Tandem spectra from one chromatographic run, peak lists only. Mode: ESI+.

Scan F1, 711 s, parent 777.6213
173.135 : 14%
184.072 : 24%
282.044 : 12%
313.169 : 18%
419.018 : 12%
622.057 : 19%
646.465 : 15%
704.659 : 13%
705.622 : 85%
706.625 : 89%
707.652 : 37%
711.546 : 13%
735.658 : 20%
736.583 : 17%
754.912 : 12%
774.634 : 16%
775.641 : 29%
777.626 : 100%

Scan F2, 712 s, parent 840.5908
156.986 : 5%
212.979 : 5%
393.294 : 5%
442.221 : 5%
485.188 : 5%
513.034 : 6%
533.281 : 5%
640.487 : 5%
655.026 : 5%
671.589 : 5%
675.757 : 6%
704.626 : 100%
705.562 : 6%
705.626 : 38%
706.634 : 10%
789.605 : 5%
825.669 : 5%
837.028 : 5%

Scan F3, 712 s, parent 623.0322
142.019 : 16%
151.941 : 16%
186.966 : 17%
204.972 : 29%
250.923 : 16%
351.964 : 16%
411.974 : 19%
413.969 : 17%
415.973 : 28%
455.985 : 49%
475.993 : 22%
477.994 : 49%
540.004 : 100%
541.012 : 16%
558.019 : 61%
559.009 : 15%
620.612 : 25%
623.036 : 81%

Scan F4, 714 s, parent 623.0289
147.086 : 9%
204.984 : 10%
274.930 : 9%
372.961 : 9%
393.979 : 12%
395.987 : 10%
413.977 : 23%
415.969 : 21%
455.992 : 9%
457.984 : 10%
475.998 : 17%
477.988 : 43%
540.015 : 86%
541.015 : 13%
558.034 : 14%
559.005 : 13%
620.354 : 9%
623.025 : 100%

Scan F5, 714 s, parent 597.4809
228.129 : 56%
283.265 : 32%
312.330 : 68%
319.224 : 85%
320.222 : 71%
321.241 : 67%
356.893 : 30%
361.144 : 64%
367.076 : 32%
464.447 : 39%
558.996 : 50%
563.303 : 38%
595.176 : 46%
595.507 : 48%
595.604 : 100%

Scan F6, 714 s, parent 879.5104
177.118 : 13%
217.099 : 10%
217.201 : 11%
335.018 : 11%
341.159 : 11%
375.188 : 10%
390.344 : 13%
453.385 : 10%
514.401 : 13%
558.234 : 10%
601.206 : 100%
602.206 : 41%
603.486 : 11%
796.628 : 14%
876.193 : 17%
876.689 : 12%
876.724 : 10%
879.508 : 27%

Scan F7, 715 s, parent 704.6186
112.117 : 12%
144.936 : 6%
216.029 : 7%
226.954 : 7%
240.969 : 7%
299.171 : 6%
310.119 : 8%
422.280 : 12%
499.489 : 11%
564.509 : 8%
597.484 : 12%
633.589 : 7%
634.135 : 5%
663.474 : 7%
669.424 : 7%
671.565 : 15%
702.609 : 9%
704.619 : 100%

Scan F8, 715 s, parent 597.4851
200.061 : 8%
217.108 : 6%
311.311 : 6%
312.321 : 6%
319.208 : 7%
321.177 : 5%
321.236 : 16%
335.940 : 6%
340.365 : 7%
507.229 : 9%
528.941 : 11%
563.454 : 5%
594.494 : 7%
594.587 : 5%
595.386 : 6%
595.556 : 6%
595.600 : 6%
597.483 : 100%

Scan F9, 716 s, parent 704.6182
126.122 : 8%
135.972 : 12%
147.112 : 8%
223.104 : 9%
233.116 : 12%
234.085 : 8%
284.043 : 9%
314.972 : 12%
328.116 : 10%
350.016 : 7%
351.255 : 7%
355.066 : 6%
393.273 : 7%
423.300 : 14%
622.036 : 13%
701.547 : 10%
702.585 : 7%
704.615 : 100%

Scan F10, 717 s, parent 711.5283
121.101 : 13%
149.125 : 18%
175.031 : 22%
183.120 : 15%
233.148 : 13%
333.282 : 21%
433.301 : 100%
496.254 : 14%
542.157 : 18%
575.502 : 13%
582.393 : 15%
588.420 : 13%
611.649 : 14%
667.559 : 15%
677.413 : 13%
692.607 : 18%
708.513 : 13%
708.572 : 15%

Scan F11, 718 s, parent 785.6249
135.118 : 16%
184.070 : 17%
195.007 : 17%
361.265 : 19%
403.253 : 17%
415.298 : 16%
465.404 : 23%
481.048 : 16%
639.500 : 20%
707.433 : 17%
715.620 : 22%
720.575 : 16%
782.870 : 17%
783.231 : 16%
783.587 : 26%
783.646 : 18%
784.070 : 17%
785.634 : 100%

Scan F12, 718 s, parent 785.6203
124.089 : 20%
153.134 : 29%
181.091 : 19%
257.216 : 19%
271.993 : 21%
319.218 : 30%
321.246 : 26%
377.257 : 17%
388.803 : 17%
503.372 : 29%
613.329 : 19%
628.545 : 17%
642.505 : 18%
698.968 : 25%
722.633 : 18%
782.650 : 20%
782.850 : 23%
785.614 : 100%

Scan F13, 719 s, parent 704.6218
113.099 : 31%
121.063 : 21%
145.115 : 18%
151.148 : 27%
223.049 : 24%
301.153 : 20%
327.076 : 18%
360.020 : 28%
407.308 : 17%
422.298 : 29%
427.106 : 19%
564.497 : 20%
619.441 : 18%
625.942 : 20%
641.170 : 26%
671.564 : 27%
702.609 : 18%
704.623 : 100%

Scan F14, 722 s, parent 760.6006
120.978 : 8%
137.135 : 7%
177.156 : 6%
195.002 : 41%
353.116 : 7%
429.240 : 6%
461.235 : 6%
504.367 : 6%
534.996 : 8%
599.506 : 6%
692.614 : 100%
693.613 : 47%
693.736 : 6%
694.582 : 6%
694.625 : 11%
721.477 : 6%
758.393 : 7%
758.482 : 10%

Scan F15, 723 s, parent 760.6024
123.112 : 9%
164.005 : 13%
195.002 : 58%
196.010 : 7%
211.065 : 7%
299.289 : 7%
327.290 : 8%
437.213 : 7%
482.385 : 9%
559.382 : 11%
587.513 : 7%
599.519 : 9%
692.616 : 100%
693.563 : 12%
693.618 : 67%
735.012 : 7%
744.017 : 7%
757.654 : 9%

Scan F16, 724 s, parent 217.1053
129.028 : 12%
151.942 : 8%
189.082 : 11%
217.104 : 100%

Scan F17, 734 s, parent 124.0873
107.061 : 33%
124.089 : 100%

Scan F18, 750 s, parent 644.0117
158.932 : 19%
186.900 : 15%
210.929 : 16%
214.917 : 39%
230.897 : 28%
250.940 : 31%
282.137 : 17%
318.820 : 16%
358.793 : 15%
363.768 : 15%
461.729 : 15%
519.952 : 17%
550.044 : 16%
552.682 : 16%
558.000 : 15%
580.203 : 20%
622.023 : 23%
644.010 : 100%

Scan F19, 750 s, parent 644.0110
131.936 : 7%
214.926 : 9%
230.892 : 7%
252.992 : 8%
257.899 : 7%
282.883 : 8%
346.342 : 7%
370.808 : 7%
385.104 : 8%
409.695 : 7%
435.675 : 8%
458.755 : 7%
465.903 : 7%
499.583 : 7%
581.667 : 8%
602.016 : 10%
623.041 : 8%
644.011 : 100%

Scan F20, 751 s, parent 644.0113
133.012 : 5%
170.924 : 7%
214.915 : 9%
230.896 : 5%
234.165 : 4%
244.871 : 5%
271.981 : 5%
275.841 : 6%
337.218 : 6%
381.056 : 5%
384.743 : 4%
429.353 : 5%
489.214 : 4%
517.676 : 5%
541.999 : 4%
583.304 : 8%
602.018 : 11%
644.012 : 100%

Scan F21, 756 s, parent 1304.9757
156.893 : 8%
622.033 : 15%
683.938 : 15%
685.948 : 17%
686.195 : 8%
701.825 : 7%
701.967 : 100%
702.071 : 8%
702.965 : 17%
703.960 : 74%
705.983 : 7%
711.954 : 51%
712.938 : 11%
713.950 : 16%
721.964 : 8%
851.928 : 10%
991.761 : 7%
1304.970 : 54%

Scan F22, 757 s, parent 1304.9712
230.891 : 7%
246.869 : 11%
246.906 : 8%
356.962 : 7%
602.039 : 7%
622.033 : 11%
681.949 : 10%
683.935 : 19%
701.964 : 100%
702.983 : 15%
703.962 : 58%
704.981 : 7%
705.983 : 7%
711.893 : 7%
711.960 : 52%
712.955 : 8%
713.968 : 27%
851.899 : 10%

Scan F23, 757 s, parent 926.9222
246.865 : 100%
246.926 : 15%
247.870 : 24%
248.859 : 16%
259.893 : 14%
260.892 : 17%
264.874 : 23%
264.948 : 13%
278.911 : 13%
282.880 : 38%
302.161 : 17%
306.904 : 16%
602.008 : 13%
603.017 : 14%
677.976 : 20%
682.545 : 13%
801.024 : 16%
923.008 : 20%

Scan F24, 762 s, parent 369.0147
144.971 : 72%
174.897 : 79%
178.888 : 69%
232.833 : 91%
235.870 : 75%
252.827 : 99%
285.313 : 83%
288.865 : 82%
288.998 : 64%
290.972 : 91%
291.005 : 86%
302.359 : 100%
305.847 : 94%
328.994 : 92%
331.664 : 72%
350.190 : 75%
352.952 : 76%
363.231 : 69%

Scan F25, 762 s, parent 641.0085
291.944 : 21%
293.954 : 24%
305.047 : 17%
318.787 : 19%
368.831 : 21%
435.706 : 28%
472.702 : 23%
485.947 : 18%
532.050 : 21%
539.667 : 20%
540.009 : 32%
575.256 : 19%
587.806 : 21%
602.029 : 100%
605.646 : 24%
622.038 : 71%
634.395 : 20%
641.003 : 64%

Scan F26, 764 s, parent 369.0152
166.050 : 100%
199.082 : 56%
213.893 : 82%
218.874 : 68%
219.817 : 71%
227.937 : 54%
229.927 : 63%
250.123 : 61%
264.909 : 58%
279.982 : 67%
284.304 : 55%
285.099 : 56%
290.933 : 53%
295.131 : 50%
308.195 : 71%
319.984 : 69%
341.784 : 53%
343.862 : 52%

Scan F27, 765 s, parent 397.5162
113.963 : 26%
115.960 : 100%
133.969 : 51%
134.969 : 17%
149.994 : 15%
171.005 : 12%
177.978 : 17%
222.963 : 13%
229.921 : 16%
277.971 : 25%
313.944 : 20%
316.945 : 17%
316.977 : 25%
318.982 : 29%
328.984 : 23%
338.985 : 15%
348.990 : 16%
373.963 : 12%

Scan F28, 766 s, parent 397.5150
115.960 : 100%
131.972 : 16%
133.974 : 37%
140.012 : 15%
167.937 : 16%
258.927 : 13%
277.966 : 36%
286.980 : 20%
288.333 : 15%
308.980 : 19%
311.950 : 13%
313.946 : 23%
316.941 : 14%
316.996 : 23%
318.984 : 20%
337.989 : 15%
346.992 : 22%
395.987 : 13%

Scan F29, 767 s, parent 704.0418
115.010 : 10%
156.893 : 9%
308.805 : 7%
372.228 : 6%
494.838 : 8%
508.005 : 8%
537.654 : 8%
539.996 : 8%
553.065 : 8%
599.269 : 6%
602.029 : 13%
624.099 : 6%
644.009 : 100%
644.177 : 9%
648.007 : 10%
659.980 : 6%
675.923 : 8%
681.995 : 9%

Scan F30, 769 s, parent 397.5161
115.960 : 100%
115.981 : 16%
116.957 : 15%
117.959 : 23%
125.994 : 16%
133.969 : 69%
155.978 : 15%
235.959 : 14%
243.948 : 15%
247.938 : 19%
260.067 : 15%
271.985 : 16%
290.919 : 17%
305.984 : 24%
307.978 : 45%
316.982 : 24%
328.992 : 20%
332.954 : 15%

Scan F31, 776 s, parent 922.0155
264.895 : 14%
268.868 : 12%
279.912 : 18%
284.898 : 19%
301.144 : 16%
426.821 : 13%
496.801 : 11%
510.332 : 12%
560.736 : 14%
601.978 : 16%
622.014 : 14%
660.990 : 14%
714.921 : 13%
729.973 : 15%
748.000 : 13%
777.046 : 12%
789.995 : 13%
922.006 : 100%

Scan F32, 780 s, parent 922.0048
254.870 : 8%
278.903 : 13%
302.136 : 14%
403.867 : 10%
522.703 : 7%
542.095 : 10%
602.015 : 6%
616.624 : 8%
621.095 : 7%
635.679 : 8%
643.973 : 6%
697.933 : 9%
697.999 : 8%
713.929 : 6%
727.595 : 8%
735.017 : 9%
789.997 : 8%
922.004 : 100%

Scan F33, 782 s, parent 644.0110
250.981 : 12%
274.924 : 10%
311.952 : 11%
437.803 : 13%
445.179 : 15%
457.962 : 10%
460.778 : 10%
468.821 : 9%
475.996 : 15%
517.969 : 14%
518.014 : 13%
520.005 : 8%
530.035 : 13%
582.020 : 12%
602.035 : 22%
626.094 : 11%
639.969 : 9%
644.009 : 100%

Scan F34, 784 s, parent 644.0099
313.188 : 8%
332.937 : 11%
351.956 : 10%
393.981 : 11%
439.153 : 9%
459.977 : 9%
466.854 : 8%
474.770 : 7%
516.924 : 10%
520.020 : 8%
553.720 : 7%
599.955 : 11%
599.986 : 9%
602.029 : 41%
603.038 : 7%
619.958 : 10%
639.961 : 10%
644.008 : 100%

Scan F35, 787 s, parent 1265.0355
140.081 : 11%
207.123 : 9%
605.049 : 4%
623.027 : 6%
626.697 : 8%
639.605 : 7%
643.927 : 5%
644.015 : 100%
645.024 : 7%
646.015 : 10%
658.619 : 4%
878.885 : 5%
927.778 : 8%
946.638 : 7%
979.055 : 3%
1072.336 : 5%
1092.421 : 3%
1182.510 : 6%

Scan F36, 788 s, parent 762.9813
502.017 : 11%
518.021 : 12%
519.995 : 11%
539.996 : 50%
602.033 : 51%
609.948 : 10%
637.957 : 14%
645.952 : 10%
659.972 : 13%
675.956 : 12%
677.968 : 100%
678.297 : 11%
678.942 : 11%
695.978 : 52%
706.001 : 11%
721.952 : 42%
722.963 : 31%
739.969 : 26%

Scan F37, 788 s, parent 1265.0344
509.784 : 13%
580.680 : 11%
622.033 : 19%
623.006 : 7%
623.561 : 5%
644.017 : 100%
644.227 : 14%
644.997 : 30%
693.933 : 6%
729.940 : 8%
730.996 : 8%
864.829 : 8%
999.922 : 8%
1130.115 : 7%
1203.073 : 8%

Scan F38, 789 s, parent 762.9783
211.926 : 11%
477.982 : 12%
481.005 : 11%
518.006 : 14%
527.930 : 16%
536.921 : 12%
540.012 : 24%
544.015 : 12%
584.042 : 11%
601.917 : 11%
602.023 : 35%
677.961 : 77%
678.966 : 13%
693.943 : 11%
695.981 : 36%
711.953 : 13%
721.959 : 100%
739.963 : 24%

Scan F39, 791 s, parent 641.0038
271.976 : 17%
313.202 : 18%
320.909 : 13%
347.773 : 15%
460.058 : 17%
496.962 : 15%
499.008 : 15%
499.780 : 15%
518.005 : 47%
522.692 : 24%
540.034 : 30%
540.988 : 18%
541.984 : 16%
582.016 : 27%
602.024 : 100%
605.735 : 13%
619.907 : 13%
621.995 : 21%

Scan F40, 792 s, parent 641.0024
372.999 : 19%
391.981 : 14%
411.990 : 22%
414.748 : 14%
461.000 : 24%
512.879 : 18%
520.019 : 19%
538.022 : 19%
539.998 : 29%
554.294 : 14%
582.009 : 18%
582.041 : 22%
583.012 : 23%
602.032 : 100%
603.019 : 22%
604.010 : 10%
637.956 : 12%
640.997 : 24%

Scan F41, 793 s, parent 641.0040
189.954 : 12%
350.964 : 11%
380.945 : 28%
469.699 : 21%
518.024 : 12%
540.009 : 10%
552.816 : 11%
570.023 : 10%
570.996 : 20%
582.018 : 9%
602.019 : 100%
602.148 : 8%
638.001 : 12%
641.006 : 35%

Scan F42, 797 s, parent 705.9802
280.918 : 9%
417.923 : 11%
555.956 : 7%
558.002 : 15%
573.815 : 7%
576.626 : 12%
582.026 : 12%
602.024 : 34%
603.035 : 11%
604.036 : 9%
617.975 : 19%
622.020 : 30%
623.977 : 9%
641.023 : 15%
644.007 : 100%
665.976 : 13%
685.953 : 25%
705.981 : 73%

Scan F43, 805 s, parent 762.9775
249.037 : 11%
470.875 : 11%
502.824 : 12%
519.956 : 13%
540.010 : 21%
540.990 : 12%
582.011 : 13%
602.009 : 32%
617.932 : 14%
633.949 : 13%
675.961 : 14%
677.965 : 100%
695.982 : 42%
698.003 : 14%
721.949 : 72%
722.446 : 12%
723.938 : 12%
739.950 : 34%

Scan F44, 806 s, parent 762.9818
287.003 : 12%
288.902 : 15%
539.994 : 21%
542.093 : 14%
564.035 : 15%
602.024 : 100%
639.874 : 15%
655.915 : 16%
659.988 : 15%
673.982 : 13%
677.956 : 75%
678.977 : 19%
695.969 : 27%
712.918 : 14%
721.960 : 79%
723.951 : 15%
739.965 : 37%
740.969 : 20%

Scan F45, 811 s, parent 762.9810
351.947 : 14%
418.961 : 15%
476.004 : 15%
502.018 : 18%
520.006 : 12%
540.027 : 14%
602.028 : 42%
604.048 : 25%
622.033 : 23%
623.066 : 15%
676.000 : 35%
677.958 : 100%
693.990 : 13%
695.964 : 30%
705.975 : 12%
721.952 : 85%
722.986 : 17%
739.968 : 47%

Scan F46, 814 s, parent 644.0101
168.009 : 7%
245.912 : 6%
272.948 : 10%
403.990 : 8%
430.870 : 5%
518.009 : 8%
519.011 : 6%
519.957 : 8%
521.996 : 7%
540.028 : 11%
562.004 : 8%
582.015 : 11%
602.017 : 57%
603.015 : 9%
623.038 : 8%
639.983 : 9%
642.002 : 8%
644.007 : 100%

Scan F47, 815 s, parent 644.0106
309.970 : 8%
331.213 : 9%
384.748 : 8%
425.130 : 7%
436.803 : 10%
455.967 : 8%
491.348 : 10%
540.000 : 14%
583.008 : 10%
602.025 : 63%
639.954 : 10%
644.009 : 100%

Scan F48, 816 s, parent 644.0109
181.874 : 4%
208.011 : 7%
225.934 : 4%
310.009 : 5%
311.949 : 4%
378.965 : 5%
393.963 : 6%
414.846 : 5%
420.800 : 5%
476.975 : 4%
498.002 : 6%
561.999 : 6%
602.023 : 36%
602.090 : 5%
638.980 : 4%
639.746 : 5%
642.011 : 7%
644.012 : 100%

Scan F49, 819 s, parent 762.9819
269.955 : 14%
343.871 : 12%
393.968 : 14%
455.918 : 14%
475.951 : 14%
476.000 : 13%
540.018 : 18%
602.039 : 22%
602.105 : 17%
677.966 : 62%
678.972 : 16%
694.964 : 13%
695.968 : 51%
696.113 : 14%
697.970 : 13%
721.952 : 100%
722.954 : 18%
739.956 : 25%

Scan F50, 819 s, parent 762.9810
140.068 : 13%
236.990 : 12%
361.966 : 10%
412.879 : 14%
464.025 : 11%
539.926 : 11%
540.010 : 12%
602.023 : 18%
602.065 : 17%
622.017 : 24%
655.942 : 10%
676.970 : 12%
677.960 : 100%
678.977 : 20%
693.965 : 10%
695.971 : 39%
721.949 : 48%
739.972 : 13%

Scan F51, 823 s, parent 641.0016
333.979 : 18%
373.283 : 17%
393.944 : 15%
416.002 : 25%
435.981 : 7%
477.980 : 15%
507.811 : 20%
538.016 : 10%
540.000 : 10%
562.014 : 11%
582.040 : 21%
596.047 : 9%
602.028 : 100%
602.078 : 18%
603.019 : 26%
604.073 : 9%
633.521 : 7%

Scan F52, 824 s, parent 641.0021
155.946 : 18%
254.014 : 23%
339.858 : 15%
382.201 : 22%
435.970 : 19%
436.753 : 14%
438.886 : 13%
497.988 : 8%
506.849 : 20%
518.018 : 20%
521.990 : 25%
549.787 : 15%
582.040 : 24%
597.947 : 14%
602.038 : 100%

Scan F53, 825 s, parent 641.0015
244.987 : 9%
324.271 : 7%
331.048 : 11%
354.814 : 8%
395.987 : 9%
398.799 : 10%
413.981 : 8%
425.840 : 8%
428.996 : 12%
539.997 : 9%
553.714 : 7%
553.952 : 9%
596.904 : 14%
602.026 : 100%
603.015 : 19%
606.956 : 8%
630.996 : 16%
637.985 : 7%

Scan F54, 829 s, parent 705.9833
228.978 : 11%
455.974 : 16%
494.791 : 9%
518.011 : 9%
557.997 : 11%
562.350 : 12%
578.672 : 13%
583.003 : 12%
600.850 : 12%
602.021 : 100%
602.136 : 10%
603.017 : 34%
622.023 : 10%
639.943 : 15%
644.018 : 96%
645.004 : 15%
686.006 : 12%
705.978 : 57%

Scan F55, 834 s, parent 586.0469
165.001 : 11%
204.974 : 14%
206.974 : 17%
218.119 : 12%
287.944 : 15%
325.120 : 11%
331.961 : 13%
347.774 : 12%
348.943 : 13%
391.978 : 12%
407.819 : 11%
412.002 : 24%
413.973 : 25%
467.131 : 13%
475.993 : 32%
477.012 : 21%
558.015 : 100%
586.049 : 40%

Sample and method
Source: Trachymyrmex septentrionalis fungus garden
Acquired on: maXis
Preparation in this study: Fungus gardens extracted with dichloromethane:methanol 2:1; UltiMate 3000 UPLC, Kinetex C18 1.7 um 50x2.1 mm column, maXis Q-TOF, ESI positive.
Sample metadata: extract: dichloromethane-methanol 2:1; latitude and longitude as deposited: 35.88 N, 78.76 W; method: reverse phase C18, ESI positive, maXis Q-TOF; material: fungus garden
Dataset: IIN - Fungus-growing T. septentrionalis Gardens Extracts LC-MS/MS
